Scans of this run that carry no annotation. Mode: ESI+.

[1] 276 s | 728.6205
STRONG [above 10% of base peak]:
149.0235,167.0333,279.1580,391.2840
WEAK [below 10%]:
113.1342,261.1476,728.6315

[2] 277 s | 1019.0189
STRONG [above 10% of base peak]:
344.3491,681.6810,1019.0208
WEAK [below 10%]:
343.3501,680.6819

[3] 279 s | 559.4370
STRONG [above 10% of base peak]:
369.3527,383.3298,384.3343,542.3943,559.4335
WEAK [below 10%]:
59.0623,135.1185,147.1154,191.0896,247.2412,287.2705,370.3471,499.2938,503.2954,524.3605,541.4199,542.3726,542.4155

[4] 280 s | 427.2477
STRONG [above 10% of base peak]:
179.0003,427.2521
WEAK [below 10%]:
88.1132,164.9870,180.9791,192.9779,194.9933,195.0009,196.9723,197.0095,213.0053,233.1527,247.0611,261.0792,263.0690,265.0807,347.1515,410.4007

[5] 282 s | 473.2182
STRONG [above 10% of base peak]:
147.0219,361.0990,361.1933,417.1584,417.2560,473.2223
WEAK [below 10%]:
147.1168,165.0294,210.9922,228.9976,249.0659,287.0223,305.0347,305.1259,335.1748,343.0907,413.2771

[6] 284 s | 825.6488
STRONG [above 10% of base peak]:
184.0730,807.5699
WEAK [below 10%]:
185.0758

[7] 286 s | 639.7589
STRONG [above 10% of base peak]:
336.1818,453.1234,454.1270,509.1863,510.1892,566.2508,622.3123,623.3271
WEAK [below 10%]:
223.0529,224.0561,271.2070,272.2102,279.1159,280.1193,335.1780,565.2483,621.3106,623.9468

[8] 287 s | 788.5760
STRONG [above 10% of base peak]:
184.0737,770.5706,788.5792

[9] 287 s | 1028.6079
STRONG [above 10% of base peak]:
621.3097,638.3353,1028.6139
WEAK [below 10%]:
509.1862,565.2469

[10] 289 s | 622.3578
STRONG [above 10% of base peak]:
223.0513,272.2086,279.1140,280.1173,335.1763,336.1801,453.1219,454.1252,509.1843,510.1879,565.2455,566.2502
WEAK [below 10%]:
215.1425,224.0549,271.2054,397.0597,433.1529,434.1565

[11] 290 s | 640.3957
STRONG [above 10% of base peak]:
510.1876,511.1904,567.2531,623.3141
WEAK [below 10%]:
223.0514,224.0547,272.2086,279.1140,280.1176,335.1767,336.1800,337.1833,454.1255,455.1281,509.1840,566.2497,622.3117

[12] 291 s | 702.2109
STRONG [above 10% of base peak]:
223.0637,281.0501,341.0172,355.0678,371.1010,429.0874,445.1196,644.2893,667.1714,702.2121
WEAK [below 10%]:
266.9973,285.0086,297.0810,299.0619,315.0918,359.0282,643.2897,651.1436

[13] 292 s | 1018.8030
STRONG [above 10% of base peak]:
369.3511,501.3926,518.4182,1018.7996
WEAK [below 10%]:
621.3053

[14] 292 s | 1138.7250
STRONG [above 10% of base peak]:
621.3071,638.3346,1138.7128
WEAK [below 10%]:
509.1831,565.2470

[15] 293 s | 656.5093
STRONG [above 10% of base peak]:
369.3508,383.2426,467.3715,656.5060
WEAK [below 10%]:
109.1080,119.0878,135.1146,155.1058,175.1478,243.2169,271.1159,367.3317,591.3772,603.4621,638.4945,639.3118,639.4225,639.4633

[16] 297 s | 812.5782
STRONG [above 10% of base peak]:
184.0728,794.5663,812.5731

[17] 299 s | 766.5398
STRONG [above 10% of base peak]:
367.3380,369.3507,383.3294,384.3336,713.5220,731.5319,748.5328,749.5328
WEAK [below 10%]:
184.0734,381.1904,437.3292,449.2958,517.4181,607.4213,615.4856,695.4871,731.4990,748.5658

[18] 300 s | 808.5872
STRONG [above 10% of base peak]:
184.0723,790.5685,808.5779
WEAK [below 10%]:
391.2830,589.4835,749.4863,772.5400,773.5500,773.5938,791.5439

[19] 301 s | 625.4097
STRONG [above 10% of base peak]:
105.0695,384.3347,625.4117
WEAK [below 10%]:
185.1026,205.1933,241.1448,257.1188,369.3508,370.3527,383.3268,505.0893,590.4919,590.5115,607.4075,607.4814,608.4404,608.4941,623.4111

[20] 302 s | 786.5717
STRONG [above 10% of base peak]:
184.0732,369.3512,768.5784,786.5740
WEAK [below 10%]:
347.1860,365.1984,367.3361,370.3586,371.3601,383.2062,383.3311,385.3421,691.5181,715.5082,733.5322,751.5068,751.5482,769.5539

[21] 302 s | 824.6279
STRONG [above 10% of base peak]:
184.0735,806.5684

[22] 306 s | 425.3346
STRONG [above 10% of base peak]:
257.1171,313.1794,369.2372,425.3319
WEAK [below 10%]:
57.0748,121.0643,133.0871,149.0207,149.0896,149.0968,151.1551,201.0537,205.1557,233.1543,240.1507,351.2287,383.3143,407.2182

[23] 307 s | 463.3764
STRONG [above 10% of base peak]:
342.0140,445.3615,445.3892,446.1315,463.3735
WEAK [below 10%]:
123.1220,164.1217,177.0899,341.1726,342.1751,342.9614,351.2994,385.3369,399.3762,417.3662,430.0937,431.3701,433.2761

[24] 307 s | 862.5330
STRONG [above 10% of base peak]:
184.0725,185.0812,494.2347,605.4771,785.5692,786.5891,803.4470,803.4767,804.5939,827.5650,827.5914,832.5415,844.5696,844.6024
WEAK [below 10%]:
377.1936,809.5529,824.5627,844.6248

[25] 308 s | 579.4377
STRONG [above 10% of base peak]:
147.1135,299.2693,364.3545,369.3320,369.3510,383.3203,385.3575,414.9872,499.3969,538.3960,561.3759,561.3932,561.4611,562.3837,562.4999,579.4340
WEAK [below 10%]:
211.0610,386.3402

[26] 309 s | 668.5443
STRONG [above 10% of base peak]:
227.1269,339.2879,351.2543,363.1744,437.3614,493.3855,533.4180,615.4973,633.5048,651.3809,668.5380
WEAK [below 10%]:
277.2156,307.1097,369.3521,419.2354,509.3746,517.4304,651.4673

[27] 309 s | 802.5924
STRONG [above 10% of base peak]:
184.0731,784.5810,802.5909

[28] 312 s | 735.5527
STRONG [above 10% of base peak]:
369.3503,735.5514
WEAK [below 10%]:
149.1335,161.1310,203.1799,247.2449,331.1891,349.1989,367.2114,370.3531,383.3348,384.3244,385.3371,699.5250,700.5449,717.4957,717.5419,717.5621

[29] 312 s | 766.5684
STRONG [above 10% of base peak]:
383.3299,713.5147,731.5358,749.5394,766.5638
WEAK [below 10%]:
277.2161,331.1887,367.3342,369.3494,384.3342,437.3255,449.2930,475.3026,517.4294,589.4821,607.4202,615.4927,748.5303

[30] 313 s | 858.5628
STRONG [above 10% of base peak]:
800.5772,840.5579,858.5690
WEAK [below 10%]:
184.0730,369.3532,675.5364,799.5048,799.5414,805.5652,808.5886,822.5760,823.5858,826.5862,826.6081

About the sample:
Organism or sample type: Rattus norvegicus
Study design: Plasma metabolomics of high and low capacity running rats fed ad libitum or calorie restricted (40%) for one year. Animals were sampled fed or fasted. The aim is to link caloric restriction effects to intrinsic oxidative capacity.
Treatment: ad libitum feeding
Method: reversed phase LC-QTOF
Feeding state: Fast
Time: 52 weeks of diet
Material: plasma
Genotype: low capacity runner
Project: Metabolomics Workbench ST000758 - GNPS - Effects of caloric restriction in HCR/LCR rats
